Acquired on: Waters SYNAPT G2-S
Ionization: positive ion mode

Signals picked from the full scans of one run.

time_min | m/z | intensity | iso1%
0.56 | 144.992 | 3.5e3 | -
0.56 | 126.973 | 3.1e3 | -
0.56 | 156.965 | 1.8e3 | -
0.62 | 109.076 | 2.8e3 | -
0.62 | 153.067 | 5.5e2 | -
0.76 | 225.087 | 3.3e3 | -
0.76 | 102.056 | 3.0e3 | -
0.76 | 182.058 | 2.9e3 | -
0.76 | 314.085 | 2.5e3 | -
0.76 | 332.094 | 1.7e3 | -
0.85 | 118.062 | 3.2e3 | -
0.85 | 128.071 | 3.1e3 | -
0.85 | 173.093 | 2.5e3 | -
0.85 | 231.098 | 2.4e3 | -
0.85 | 125.071 | 2.2e3 | -
0.85 | 126.092 | 2.0e3 | -
0.85 | 187.108 | 1.7e3 | -
0.85 | 147.077 | 1.6e3 | -
0.85 | 123.056 | 1.3e3 | -
0.85 | 156.103 | 1.1e3 | -
0.85 | 127.087 | 1.1e3 | -
0.85 | 186.077 | 9.0e2 | -
0.85 | 158.092 | 8.5e2 | -
0.91 | 141.041 | 3.3e3 | -
0.91 | 149.006 | 2.6e3 | -
0.91 | 229.065 | 2.6e3 | -
0.91 | 297.108 | 2.3e3 | -
0.91 | 227.049 | 2.3e3 | -
0.91 | 244.129 | 2.0e3 | -
0.91 | 224.067 | 1.9e3 | -
0.91 | 142.013 | 1.8e3 | -
0.91 | 211.072 | 1.7e3 | -
0.91 | 265.085 | 1.7e3 | -
0.91 | 145.062 | 1.6e3 | -
0.91 | 569.136 | 1.2e3 | -
0.91 | 191.043 | 9.0e2 | -
0.99 | 132.988 | 3.5e3 | -
0.99 | 112.051 | 2.9e3 | -
0.99 | 364.063 | 1.5e3 | -
0.99 | 121.040 | 1.1e3 | -
0.99 | 308.086 | 8.6e2 | -
0.99 | 128.045 | 7.9e2 | -
1.05 | 175.108 | 2.9e3 | -
1.05 | 184.059 | 2.6e3 | -
1.05 | 158.130 | 2.6e3 | -
1.05 | 185.104 | 1.5e3 | -
1.05 | 170.081 | 1.4e3 | -
1.05 | 214.119 | 1.4e3 | -
1.05 | 184.108 | 1.4e3 | -
1.05 | 241.081 | 1.1e3 | -
1.05 | 173.961 | 5.4e2 | -
1.10 | 407.114 | 3.0e3 | -
1.10 | 129.103 | 2.7e3 | -
1.10 | 167.071 | 2.3e3 | -
1.10 | 261.083 | 2.3e3 | -
1.10 | 172.061 | 1.7e3 | -
1.10 | 275.124 | 1.3e3 | -
1.10 | 245.097 | 1.2e3 | -
1.10 | 111.092 | 1.2e3 | -
1.10 | 152.057 | 1.1e3 | -
1.10 | 229.098 | 1.0e3 | -
1.10 | 325.089 | 6.7e2 | -
1.10 | 137.988 | 5.8e2 | -
1.10 | 124.039 | 4.2e2 | -
1.18 | 181.097 | 3.3e3 | -
1.18 | 311.037 | 3.2e3 | -
1.18 | 353.084 | 3.1e3 | -
1.18 | 213.123 | 2.9e3 | -
1.18 | 137.060 | 2.5e3 | -
1.18 | 442.107 | 2.5e3 | -
1.18 | 220.119 | 1.8e3 | -
1.18 | 349.139 | 1.6e3 | -
1.18 | 227.140 | 1.4e3 | -
1.18 | 350.123 | 1.4e3 | -
1.18 | 184.076 | 9.0e2 | -
1.18 | 258.111 | 9.0e2 | -
1.18 | 152.032 | 8.9e2 | -
1.18 | 251.137 | 8.1e2 | -
1.18 | 254.082 | 7.6e2 | -
1.24 | 230.103 | 3.4e3 | -
1.24 | 270.109 | 3.2e3 | -
1.24 | 221.065 | 2.6e3 | -
1.24 | 156.065 | 2.2e3 | -
1.24 | 185.067 | 2.0e3 | -
1.24 | 184.097 | 2.0e3 | -
1.24 | 291.987 | 1.8e3 | -
1.24 | 198.075 | 1.5e3 | -
1.24 | 368.064 | 1.2e3 | -
1.24 | 271.108 | 1.1e3 | -
1.24 | 191.035 | 8.1e2 | -
1.24 | 202.086 | 7.1e2 | -
1.32 | 260.059 | 3.0e3 | -
1.32 | 230.140 | 2.0e3 | -
1.32 | 229.032 | 1.9e3 | -
1.32 | 237.086 | 1.1e3 | -
1.32 | 342.079 | 1.0e3 | -
1.32 | 339.093 | 8.2e2 | -
1.32 | 182.045 | 7.4e2 | -
1.32 | 462.001 | 4.9e2 | -
1.38 | 544.967 | 2.2e3 | -
1.38 | 104.071 | 1.7e3 | -
1.38 | 307.939 | 1.6e3 | -
1.38 | 185.092 | 1.5e3 | -
1.38 | 797.974 | 1.1e3 | -
1.38 | 222.993 | 1.0e3 | -
1.38 | 195.077 | 1.0e3 | -
1.38 | 273.059 | 9.7e2 | -
1.38 | 300.051 | 7.1e2 | -
1.38 | 310.129 | 6.7e2 | -
1.46 | 522.976 | 3.4e3 | -
1.46 | 781.993 | 2.4e3 | -
1.46 | 379.085 | 2.0e3 | -
1.46 | 149.022 | 1.9e3 | -
1.46 | 190.017 | 1.8e3 | -
1.46 | 374.021 | 1.5e3 | -
1.46 | 775.977 | 1.3e3 | -
1.46 | 418.048 | 1.0e3 | -
1.46 | 311.123 | 9.4e2 | -
1.46 | 427.054 | 8.9e2 | -
1.46 | 507.009 | 7.9e2 | -
1.46 | 316.966 | 7.8e2 | -
1.46 | 183.065 | 7.4e2 | -
1.46 | 259.077 | 7.0e2 | -
1.46 | 413.267 | 6.1e2 | -
1.46 | 451.047 | 4.9e2 | -
1.51 | 184.060 | 3.0e3 | -
1.51 | 233.113 | 2.5e3 | -
1.51 | 590.048 | 2.4e3 | -
1.51 | 365.045 | 2.1e3 | -
1.51 | 341.048 | 1.8e3 | -
1.51 | 148.040 | 1.8e3 | -
1.51 | 359.037 | 1.7e3 | -
1.51 | 199.060 | 1.5e3 | -
1.51 | 206.998 | 1.4e3 | -
1.51 | 256.006 | 1.3e3 | -
1.51 | 436.002 | 1.3e3 | -
1.51 | 285.947 | 1.1e3 | -
1.51 | 649.066 | 9.9e2 | -
1.51 | 367.951 | 5.3e2 | -
1.57 | 222.080 | 2.8e3 | -
1.57 | 159.065 | 2.5e3 | -
1.57 | 212.103 | 1.9e3 | -
1.57 | 243.073 | 1.8e3 | -
1.57 | 402.077 | 1.1e3 | -
1.57 | 113.964 | 7.2e2 | -
1.65 | 254.112 | 2.6e3 | -
1.65 | 122.025 | 2.6e3 | -
1.65 | 125.024 | 2.3e3 | -
1.65 | 627.079 | 1.8e3 | -
1.65 | 236.024 | 1.6e3 | -
1.65 | 244.062 | 1.4e3 | -
1.65 | 251.996 | 8.5e2 | -
1.65 | 301.138 | 7.7e2 | -
1.71 | 509.176 | 3.3e3 | -
1.71 | 159.029 | 3.0e3 | -
1.71 | 272.125 | 2.7e3 | -
1.71 | 209.092 | 1.9e3 | -
1.79 | 126.055 | 3.1e3 | -
1.79 | 256.118 | 2.5e3 | -
1.79 | 204.086 | 2.5e3 | -
1.79 | 165.066 | 2.3e3 | -
1.79 | 375.224 | 2.1e3 | -
1.85 | 111.044 | 3.4e3 | -
1.85 | 133.076 | 2.7e3 | -
1.85 | 131.050 | 2.3e3 | -
1.93 | 301.118 | 3.1e3 | -
1.93 | 150.056 | 3.1e3 | -
1.93 | 155.070 | 3.1e3 | -
1.93 | 274.092 | 3.0e3 | -
1.93 | 196.061 | 2.4e3 | -
1.93 | 316.150 | 2.3e3 | -
1.93 | 269.149 | 2.2e3 | -
2.00 | 160.076 | 3.3e3 | -
2.00 | 155.119 | 3.3e3 | -
2.00 | 172.097 | 3.2e3 | -
2.00 | 215.088 | 2.8e3 | -
2.00 | 241.118 | 2.6e3 | -
2.00 | 191.070 | 2.4e3 | -
2.00 | 156.078 | 2.3e3 | -
2.00 | 243.170 | 2.3e3 | -
2.00 | 215.140 | 2.2e3 | -
2.00 | 224.092 | 1.4e3 | -
2.00 | 178.086 | 1.4e3 | -
2.00 | 183.065 | 1.3e3 | -
2.06 | 128.071 | 3.5e3 | -
2.06 | 207.065 | 3.5e3 | -
2.06 | 164.071 | 3.3e3 | -
2.06 | 212.091 | 2.9e3 | -
2.06 | 238.107 | 2.6e3 | -
2.06 | 279.094 | 2.6e3 | -
2.06 | 304.124 | 1.9e3 | -
2.06 | 304.049 | 1.8e3 | -
2.06 | 159.079 | 1.6e3 | -
2.14 | 119.050 | 3.2e3 | -
2.14 | 236.093 | 3.2e3 | -
2.14 | 439.157 | 3.1e3 | -
2.14 | 443.153 | 3.1e3 | -
2.14 | 180.065 | 3.0e3 | -
2.14 | 170.096 | 1.3e3 | -
2.20 | 105.070 | 2.9e3 | -
2.20 | 121.065 | 2.5e3 | -
2.20 | 175.112 | 1.9e3 | -
2.20 | 109.065 | 1.9e3 | -
2.28 | 161.097 | 2.6e3 | -
2.28 | 180.102 | 2.3e3 | -
2.28 | 161.061 | 2.2e3 | -
2.28 | 308.151 | 1.8e3 | -
2.28 | 153.092 | 1.3e3 | -
2.34 | 266.139 | 2.3e3 | -
2.42 | 183.101 | 2.8e3 | -
2.42 | 290.142 | 2.3e3 | -
2.42 | 187.111 | 1.8e3 | -
2.42 | 353.157 | 1.8e3 | -
2.42 | 157.102 | 1.6e3 | -
2.42 | 303.139 | 1.6e3 | -
2.48 | 325.126 | 3.4e3 | -
2.48 | 487.176 | 2.4e3 | -
2.48 | 237.149 | 2.1e3 | -
2.48 | 441.173 | 1.8e3 | -
2.48 | 443.188 | 1.7e3 | -
2.48 | 453.173 | 1.6e3 | -
2.54 | 294.169 | 3.5e3 | -
2.54 | 469.204 | 2.7e3 | -
2.54 | 191.143 | 2.4e3 | -
2.54 | 203.069 | 1.9e3 | -
2.54 | 417.174 | 1.9e3 | -
2.54 | 133.065 | 1.8e3 | -
2.54 | 251.090 | 1.6e3 | -
2.54 | 249.147 | 1.6e3 | -
2.62 | 131.086 | 3.5e3 | -
2.62 | 107.050 | 3.2e3 | -
2.62 | 345.153 | 3.0e3 | -
2.62 | 263.090 | 2.8e3 | -
2.62 | 276.084 | 2.6e3 | -
2.62 | 193.086 | 2.4e3 | -
2.62 | 205.085 | 2.3e3 | -
2.62 | 151.112 | 1.7e3 | -
2.62 | 255.119 | 1.5e3 | -
2.62 | 271.115 | 1.5e3 | -
2.62 | 177.092 | 1.5e3 | -
2.62 | 379.173 | 1.4e3 | -
2.68 | 411.129 | 3.4e3 | -
2.68 | 471.183 | 3.4e3 | -
2.68 | 339.179 | 3.3e3 | -
2.68 | 237.111 | 3.0e3 | -
2.68 | 331.136 | 2.6e3 | -
2.68 | 351.141 | 2.2e3 | -
2.76 | 207.138 | 2.4e3 | -
2.76 | 195.101 | 2.0e3 | -
2.76 | 201.164 | 1.8e3 | -
2.76 | 266.105 | 1.5e3 | -
2.76 | 234.083 | 1.5e3 | -
2.76 | 303.086 | 1.5e3 | -
2.76 | 161.133 | 1.2e3 | -
2.82 | 137.097 | 1.8e3 | -
2.82 | 163.112 | 1.7e3 | -
2.82 | 199.149 | 1.5e3 | -
2.90 | 268.124 | 2.6e3 | -
2.90 | 270.171 | 2.1e3 | -
2.90 | 223.132 | 2.1e3 | -
2.90 | 325.163 | 1.6e3 | -
2.90 | 283.152 | 1.5e3 | -
2.90 | 280.116 | 1.4e3 | -
2.90 | 238.107 | 1.1e3 | -
2.90 | 341.155 | 9.7e2 | -
2.90 | 339.141 | 8.1e2 | -
2.96 | 337.162 | 2.3e3 | -
2.96 | 445.168 | 1.8e3 | -
2.96 | 318.080 | 1.4e3 | -
2.96 | 263.128 | 1.2e3 | -
2.96 | 441.138 | 9.5e2 | -
2.96 | 297.130 | 7.9e2 | -
2.96 | 357.188 | 7.9e2 | -
3.02 | 295.152 | 3.0e3 | -
3.02 | 194.118 | 1.3e3 | -
3.02 | 370.127 | 1.1e3 | -
3.02 | 454.212 | 9.2e2 | -
3.02 | 443.190 | 5.6e2 | -
3.10 | 372.238 | 2.6e3 | -
3.10 | 217.123 | 2.3e3 | -
3.10 | 311.183 | 2.1e3 | -
3.10 | 235.097 | 1.2e3 | -
3.10 | 414.270 | 9.0e2 | -
3.10 | 185.132 | 7.3e2 | -
3.16 | 399.164 | 2.7e3 | -
3.16 | 295.188 | 1.9e3 | -
3.16 | 243.121 | 1.9e3 | -
3.23 | 265.143 | 3.3e3 | -
3.23 | 401.113 | 1.5e3 | -
3.23 | 323.147 | 1.3e3 | -
3.23 | 348.147 | 1.3e3 | -
3.23 | 245.077 | 8.3e2 | -
3.23 | 181.073 | 7.6e2 | -
3.23 | 215.142 | 6.3e2 | -
3.29 | 173.133 | 3.2e3 | -
3.29 | 429.172 | 2.9e3 | -
3.29 | 405.114 | 2.8e3 | -
3.29 | 219.138 | 2.4e3 | -
3.29 | 437.234 | 2.3e3 | -
3.29 | 288.127 | 2.0e3 | -
3.29 | 205.123 | 1.9e3 | -
3.29 | 286.110 | 1.6e3 | -
3.29 | 465.173 | 1.2e3 | -
3.29 | 302.100 | 1.2e3 | -
3.29 | 203.143 | 1.2e3 | -
3.29 | 217.105 | 6.7e2 | -
3.37 | 287.146 | 3.5e3 | -
3.37 | 188.071 | 3.2e3 | -
3.37 | 293.136 | 2.7e3 | 31
3.37 | 253.105 | 2.4e3 | -
3.37 | 455.224 | 2.2e3 | -
3.37 | 297.167 | 1.7e3 | -
3.37 | 273.167 | 1.7e3 | -
3.37 | 374.253 | 1.5e3 | -
3.37 | 421.109 | 1.3e3 | -
3.37 | 293.172 | 1.2e3 | -
3.37 | 323.156 | 9.5e2 | -
3.37 | 429.113 | 7.9e2 | -
3.43 | 229.142 | 1.5e3 | -
3.43 | 261.148 | 1.0e3 | -
3.43 | 207.113 | 7.9e2 | -
3.43 | 243.138 | 6.5e2 | -
3.43 | 296.155 | 5.0e2 | -
3.49 | 175.148 | 2.4e3 | -
3.49 | 203.070 | 2.3e3 | -
3.49 | 282.131 | 2.1e3 | -
3.49 | 233.154 | 1.5e3 | -
3.49 | 255.158 | 9.9e2 | -
3.49 | 478.207 | 6.7e2 | -
3.57 | 330.137 | 2.8e3 | -
3.57 | 309.168 | 1.3e3 | -
3.57 | 427.230 | 6.6e2 | -
3.63 | 411.199 | 3.3e3 | -
3.63 | 233.116 | 2.5e3 | -
3.63 | 210.118 | 1.9e3 | -
3.63 | 163.112 | 1.8e3 | -
3.63 | 301.076 | 1.2e3 | -
3.63 | 285.131 | 1.1e3 | -
3.71 | 304.157 | 3.3e3 | -
3.71 | 191.143 | 2.3e3 | -
3.71 | 267.158 | 1.4e3 | -
3.71 | 341.158 | 1.3e3 | -
3.71 | 181.068 | 1.3e3 | -
3.71 | 431.186 | 1.2e3 | -
3.71 | 245.895 | 3.2e2 | -
3.77 | 221.117 | 3.5e3 | -
3.77 | 153.055 | 3.3e3 | -
3.77 | 307.151 | 2.5e3 | -
3.77 | 229.119 | 1.1e3 | -
3.85 | 313.162 | 2.9e3 | -
3.85 | 497.126 | 2.2e3 | -
3.85 | 335.146 | 1.6e3 | -
3.85 | 221.154 | 1.6e3 | -
3.85 | 323.165 | 6.3e2 | -
3.90 | 443.153 | 3.4e3 | -
3.90 | 263.090 | 2.6e3 | -
3.90 | 211.132 | 2.3e3 | -
3.90 | 401.141 | 2.3e3 | -
3.90 | 421.114 | 1.6e3 | -
3.90 | 295.116 | 1.3e3 | -
3.90 | 153.128 | 8.0e2 | -
3.90 | 173.079 | 7.4e2 | -
3.90 | 187.076 | 5.2e2 | -
3.90 | 167.087 | 5.0e2 | -
3.96 | 273.109 | 9.6e2 | -
3.96 | 142.967 | 7.3e2 | -
3.96 | 293.103 | 4.7e2 | -
4.04 | 180.103 | 2.8e3 | -
4.04 | 269.135 | 2.8e3 | -
4.04 | 199.181 | 2.5e3 | -
4.04 | 354.227 | 2.4e3 | -
4.04 | 147.081 | 1.9e3 | -
4.04 | 177.092 | 1.8e3 | -
4.04 | 129.070 | 1.7e3 | -
4.04 | 136.932 | 1.0e3 | -
4.04 | 439.121 | 7.3e2 | -
4.04 | 153.091 | 7.0e2 | -
4.04 | 353.158 | 5.7e2 | -
4.04 | 152.987 | 5.3e2 | -
4.10 | 271.153 | 1.5e3 | -
4.10 | 469.169 | 5.9e2 | -
4.10 | 171.081 | 4.9e2 | -
4.10 | 456.192 | 3.3e2 | -
4.18 | 358.222 | 3.4e3 | -
4.18 | 423.127 | 3.2e3 | -
4.18 | 153.070 | 2.6e3 | -
4.18 | 140.069 | 2.0e3 | -
4.18 | 297.168 | 1.5e3 | -
4.18 | 287.088 | 1.5e3 | -
4.18 | 523.254 | 1.1e3 | 44
4.18 | 319.150 | 5.4e2 | -
4.18 | 245.154 | 4.4e2 | -
4.24 | 364.060 | 3.5e3 | -
4.24 | 263.068 | 3.3e3 | -
4.24 | 182.058 | 1.8e3 | -
4.24 | 380.204 | 1.6e3 | -
4.24 | 349.094 | 1.2e3 | -
4.24 | 263.126 | 9.8e2 | -
4.24 | 372.147 | 9.2e2 | -
4.32 | 294.170 | 1.6e3 | -
